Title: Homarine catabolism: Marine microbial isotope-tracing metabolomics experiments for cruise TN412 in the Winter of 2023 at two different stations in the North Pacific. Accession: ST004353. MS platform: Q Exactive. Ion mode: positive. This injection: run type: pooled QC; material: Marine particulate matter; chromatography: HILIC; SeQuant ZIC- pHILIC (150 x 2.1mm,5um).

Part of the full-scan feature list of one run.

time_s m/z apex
1471 706.341 5.1e5
1471 297.922 5.1e5
1472 130.958 2.1e6
1472 420.867 1.2e6
1472 603.819 9.3e5
1472 571.850 7.0e5
1472 677.814 4.0e5
1472 613.840 3.7e5
1472 571.348 3.5e5
1472 529.357 3.5e5
1472 678.777 3.4e5
1473 62.982 3.4e7
1473 801.815 1.2e6
1473 667.793 5.4e5
1473 854.295 5.1e5
1476 843.305 6.3e5
1478 477.844 6.1e5
1478 382.866 5.6e5
1478 444.854 4.2e5
1478 359.881 3.6e5
1479 464.844 1.5e6
1479 60.045 1.0e6
1479 402.866 3.2e5
1480 85.077 1.1e6
1480 119.082 4.7e5
1480 101.071 4.6e5
1480 103.087 4.1e5
1482 95.050 9.0e5
1482 294.906 6.2e5
1482 424.852 4.3e5
1483 226.937 3.4e6
1483 82.538 1.6e6
1483 82.014 1.2e6
1483 530.815 6.2e5
1483 293.909 5.5e5
1484 252.916 7.3e5
1484 234.077 3.2e5
1487 186.944 5.5e6
1487 162.929 3.4e5
1488 120.973 2.9e6
1488 202.922 4.7e5
1488 80.980 4.0e5
1488 118.035 3.6e5
1490 122.007 2.4e6
1490 75.056 4.8e5
1493 250.892 3.2e5
1494 97.992 4.6e5
1495 141.051 1.8e6
1495 212.095 1.4e6
1495 164.067 7.4e5
1495 118.035 4.6e5
1495 94.930 3.6e5
1495 166.046 3.4e5
1496 123.041 7.1e6
1496 100.025 3.3e6
1496 144.928 3.2e6
1496 124.041 9.4e5
1496 101.026 4.2e5
